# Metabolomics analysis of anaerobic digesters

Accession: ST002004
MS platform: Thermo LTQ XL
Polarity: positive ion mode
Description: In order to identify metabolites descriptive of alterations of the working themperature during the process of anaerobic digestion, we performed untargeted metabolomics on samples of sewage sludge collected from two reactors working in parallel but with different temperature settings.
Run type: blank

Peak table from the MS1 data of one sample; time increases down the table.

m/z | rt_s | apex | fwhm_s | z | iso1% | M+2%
286.108 | 197 | 2.8e4 | 9 | - | - | -
286.121 | 197 | 1.8e4 | 30 | - | - | -
118.086 | 198 | 1.0e4 | 8 | - | - | -
570.456 | 198 | 5.6e3 | 85 | - | - | -
112.050 | 199 | 4.9e3 | 40 | - | - | -
114.893 | 199 | 4.8e3 | 32 | - | - | -
60.044 | 202 | 3.6e5 | 4 | - | - | -
59.060 | 203 | 3.1e5 | 6 | - | - | -
111.066 | 203 | 5.8e4 | 40 | - | - | -
325.072 | 203 | 1.3e4 | 20 | - | - | -
123.092 | 204 | 1.8e4 | 9 | - | - | -
96.921 | 205 | 9.0e3 | 9 | - | - | -
136.940 | 205 | 5.1e3 | 29 | - | - | -
331.339 | 206 | 5.8e3 | 43 | - | - | -
392.287 | 207 | 5.1e3 | 8 | - | - | -
88.075 | 208 | 3.2e5 | 7 | - | - | -
289.112 | 210 | 6.8e3 | 39 | - | - | -
88.075 | 213 | 3.3e5 | 6 | - | - | -
171.149 | 213 | 8.3e4 | 292 | - | - | -
105.042 | 213 | 1.6e4 | 19 | - | - | -
81.044 | 213 | 9.5e3 | 8 | - | - | -
96.922 | 213 | 9.1e3 | 6 | - | - | -
713.067 | 213 | 7.7e3 | 13 | - | - | -
104.992 | 214 | 1.3e4 | 3 | - | - | -
136.061 | 214 | 8.1e3 | 21 | - | - | -
711.070 | 214 | 7.4e3 | 24 | - | - | -
435.249 | 214 | 5.3e3 | 13 | - | - | -
79.029 | 215 | 5.4e3 | 36 | - | - | -
325.073 | 216 | 1.4e4 | 37 | - | - | -
193.143 | 216 | 6.6e3 | 38 | - | - | -
166.106 | 216 | 5.2e3 | 31 | - | - | -
172.133 | 217 | 7.1e3 | 19 | - | - | -
95.060 | 217 | 6.3e3 | 10 | - | - | -
59.060 | 218 | 3.6e5 | 4 | - | - | -
88.075 | 218 | 3.4e5 | 6 | - | - | -
104.992 | 219 | 1.5e4 | 10 | - | - | -
288.117 | 219 | 1.0e4 | 16 | - | - | -
82.052 | 219 | 5.3e3 | 42 | - | - | -
60.044 | 220 | 3.8e5 | 4 | - | - | -
59.060 | 220 | 3.5e5 | 7 | - | - | -
124.087 | 220 | 1.1e4 | 7 | - | - | -
59.060 | 222 | 3.8e5 | 3 | - | - | -
152.959 | 222 | 1.8e4 | 7 | - | - | -
168.933 | 222 | 1.4e4 | 8 | - | - | -
286.098 | 224 | 5.9e3 | 21 | - | - | -
168.068 | 224 | 4.8e3 | 22 | - | - | -
74.096 | 225 | 4.7e4 | 27 | - | - | -
88.075 | 226 | 3.4e5 | 6 | 1 | 3 | -
112.896 | 226 | 1.7e4 | 15 | - | - | -
479.276 | 226 | 6.4e3 | 28 | - | - | -
123.940 | 226 | 5.9e3 | 52 | - | - | -
286.120 | 227 | 1.3e4 | 17 | - | - | -
80.993 | 227 | 1.1e4 | 16 | - | - | -
59.059 | 227 | 6.1e3 | 21 | - | - | -
210.993 | 228 | 5.2e3 | 55 | - | - | -
105.042 | 228 | 8.3e3 | 11 | - | - | -
286.128 | 229 | 5.2e3 | 35 | - | - | -
88.075 | 230 | 3.4e5 | 6 | - | - | -
286.108 | 231 | 1.4e4 | 9 | - | - | -
100.112 | 231 | 6.7e3 | 12 | - | - | -
113.045 | 231 | 6.5e3 | 28 | - | - | -
88.075 | 233 | 3.6e5 | 7 | - | - | -
165.113 | 234 | 1.0e4 | 4 | - | - | -
129.077 | 235 | 5.7e3 | 71 | - | - | -
354.284 | 235 | 5.6e3 | 27 | - | - | -
131.081 | 236 | 1.1e4 | 136 | - | - | -
88.075 | 238 | 3.4e5 | 4 | - | - | -
114.091 | 238 | 1.4e4 | 36 | - | - | -
268.099 | 239 | 9.9e3 | 8 | - | - | -
59.060 | 240 | 3.5e5 | 4 | 1 | 1 | -
88.075 | 240 | 3.5e5 | 4 | - | - | -
179.040 | 240 | 5.7e3 | 8 | - | - | -
88.075 | 241 | 3.7e5 | 8 | - | - | -
164.110 | 241 | 1.6e5 | 8 | - | - | -
67.029 | 241 | 4.8e3 | 15 | - | - | -
74.096 | 243 | 5.3e4 | 24 | - | - | -
364.342 | 243 | 5.9e3 | 77 | - | - | -
59.060 | 244 | 3.3e5 | 5 | - | - | -
60.044 | 245 | 3.7e5 | 4 | - | - | -
88.075 | 245 | 3.4e5 | 8 | - | - | -
326.065 | 245 | 1.3e4 | 10 | - | - | -
226.180 | 246 | 8.8e3 | 13 | - | - | -
228.195 | 246 | 8.7e3 | 32 | - | - | -
553.207 | 246 | 7.7e3 | 22 | - | - | -
100.112 | 246 | 5.2e3 | 11 | - | - | -
244.190 | 247 | 3.7e4 | 8 | 1 | 13 | -
325.072 | 247 | 1.5e4 | 9 | - | - | -
288.117 | 247 | 1.0e4 | 31 | - | - | -
275.277 | 247 | 6.7e3 | 28 | - | - | -
95.060 | 248 | 5.6e3 | 22 | - | - | -
60.044 | 249 | 3.6e5 | 5 | - | - | -
60.044 | 250 | 3.8e5 | 6 | - | - | -
64.015 | 250 | 3.1e5 | 4 | - | - | -
303.308 | 251 | 6.0e3 | 33 | - | - | -
286.106 | 252 | 1.2e4 | 24 | - | - | -
88.076 | 252 | 6.5e3 | 8 | - | - | -
715.064 | 252 | 6.5e3 | 24 | - | - | -
105.042 | 253 | 9.9e3 | 4 | - | - | -
164.110 | 254 | 1.8e5 | 8 | - | - | -
96.921 | 254 | 7.0e3 | 19 | - | - | -
177.043 | 254 | 5.4e3 | 7 | - | - | -
179.040 | 254 | 5.1e3 | 8 | - | - | -
251.185 | 255 | 5.9e3 | 26 | - | - | -
382.028 | 255 | 4.9e3 | 23 | - | - | -
112.050 | 256 | 5.2e3 | 32 | - | - | -
380.336 | 256 | 5.1e3 | 64 | - | - | -
230.174 | 257 | 7.6e3 | 21 | - | - | -
435.250 | 257 | 5.5e3 | 36 | - | - | -
325.072 | 258 | 1.2e4 | 15 | - | - | -
326.066 | 258 | 9.6e3 | 15 | - | - | -
88.075 | 259 | 3.6e5 | 21 | 1 | 3 | -
105.042 | 259 | 1.4e4 | 33 | - | - | -
100.112 | 259 | 6.5e3 | 18 | - | - | -
286.127 | 260 | 6.8e3 | 23 | - | - | -
166.106 | 260 | 5.1e3 | 17 | - | - | -
89.034 | 260 | 4.8e3 | 55 | - | - | -
82.052 | 260 | 6.9e3 | 42 | - | - | -
286.107 | 262 | 1.8e4 | 19 | - | - | -
81.044 | 262 | 8.4e3 | 28 | - | - | -
540.446 | 262 | 4.8e3 | 15 | - | - | -
74.096 | 263 | 4.7e4 | 28 | - | - | -
83.060 | 263 | 2.2e4 | 12 | - | - | -
112.895 | 264 | 2.0e4 | 32 | - | - | -
391.224 | 264 | 5.7e3 | 23 | - | - | -
64.015 | 266 | 3.3e5 | 4 | - | - | -
252.019 | 267 | 5.6e3 | 33 | - | - | -
164.110 | 268 | 2.0e5 | 24 | - | - | -
111.066 | 269 | 1.4e4 | 7 | - | - | -
286.122 | 269 | 9.9e3 | 6 | - | - | -
60.044 | 270 | 3.7e5 | 4 | - | - | -
59.060 | 270 | 3.3e5 | 4 | - | - | -
286.107 | 270 | 1.6e4 | 22 | - | - | -
79.991 | 270 | 8.1e3 | 10 | - | - | -
114.091 | 271 | 1.5e4 | 40 | - | - | -
325.071 | 271 | 1.2e4 | 14 | - | - | -
394.352 | 271 | 1.2e4 | 60 | 1 | 24 | -
88.075 | 272 | 3.4e5 | 7 | - | - | -
64.015 | 272 | 3.3e5 | 5 | - | - | -
328.321 | 273 | 1.6e4 | 13 | - | - | -
129.077 | 273 | 5.4e3 | 49 | - | - | -
377.326 | 274 | 6.6e3 | 63 | - | - | -
95.023 | 274 | 5.7e3 | 6 | - | - | -
275.277 | 275 | 6.3e3 | 10 | - | - | -
289.113 | 276 | 6.0e3 | 44 | - | - | -
286.120 | 277 | 1.9e4 | 9 | - | - | -
88.076 | 277 | 5.0e3 | 7 | - | - | -
354.284 | 278 | 5.5e3 | 9 | - | - | -
151.096 | 279 | 1.7e4 | 78 | - | - | -
113.045 | 279 | 5.4e3 | 16 | - | - | -
88.075 | 280 | 3.4e5 | 11 | - | - | -
406.202 | 280 | 9.0e3 | 8 | - | - | -
114.892 | 280 | 8.9e3 | 7 | - | - | -
172.133 | 280 | 6.8e3 | 26 | - | - | -
120.966 | 280 | 6.5e3 | 7 | - | - | -
364.341 | 280 | 6.2e3 | 8 | - | - | -
100.112 | 280 | 6.1e3 | 27 | - | - | -
166.097 | 280 | 6.0e3 | 36 | - | - | -
286.098 | 280 | 5.8e3 | 28 | - | - | -
711.072 | 280 | 5.8e3 | 9 | - | - | -
286.129 | 280 | 5.7e3 | 20 | - | - | -
194.634 | 280 | 5.1e3 | 60 | - | - | -
199.188 | 281 | 5.6e3 | 8 | - | - | -
364.091 | 282 | 6.9e3 | 23 | - | - | -
325.072 | 283 | 1.3e4 | 12 | - | - | -
67.029 | 283 | 7.5e3 | 19 | - | - | -
316.320 | 283 | 6.2e3 | 4 | - | - | -
424.365 | 283 | 5.1e3 | 6 | - | - | -
95.024 | 285 | 4.9e3 | 45 | - | - | -
112.896 | 286 | 1.8e4 | 7 | - | - | -
198.922 | 286 | 9.7e3 | 15 | - | - | -
325.072 | 287 | 1.4e4 | 6 | - | - | -
59.060 | 288 | 3.8e5 | 6 | - | - | -
526.430 | 288 | 1.1e4 | 99 | - | - | -
370.331 | 288 | 4.9e3 | 42 | - | - | -
356.352 | 290 | 5.4e3 | 18 | - | - | -
79.029 | 290 | 5.0e3 | 21 | - | - | -
88.075 | 290 | 3.1e5 | 3 | - | - | -
59.060 | 291 | 3.5e5 | 3 | - | - | -
195.123 | 292 | 6.9e3 | 7 | - | - | -
164.110 | 293 | 2.5e5 | 19 | - | - | -
105.042 | 293 | 1.4e4 | 32 | - | - | -
96.922 | 293 | 1.3e4 | 8 | - | - | -
81.044 | 293 | 7.7e3 | 15 | - | - | -
158.153 | 293 | 4.9e3 | 13 | - | - | -
88.075 | 294 | 2.8e5 | 5 | - | - | -
114.894 | 295 | 6.1e3 | 14 | - | - | -
483.408 | 295 | 5.6e3 | 24 | - | - | -
370.295 | 296 | 3.4e4 | 283 | - | - | -
168.933 | 296 | 1.3e4 | 9 | - | - | -
496.420 | 296 | 8.0e3 | 34 | - | - | -
124.087 | 297 | 9.5e3 | 13 | - | - | -
227.127 | 297 | 6.6e3 | 39 | - | - | -
419.276 | 298 | 5.1e3 | 47 | - | - | -
60.044 | 299 | 3.8e5 | 6 | - | - | -
88.075 | 300 | 3.2e5 | 10 | - | - | -
438.378 | 300 | 1.4e4 | 221 | - | - | -
289.113 | 300 | 1.1e4 | 6 | - | - | -
468.389 | 300 | 8.0e3 | 21 | - | - | -
368.028 | 300 | 6.0e3 | 14 | - | - | -
81.044 | 300 | 5.8e3 | 12 | - | - | -
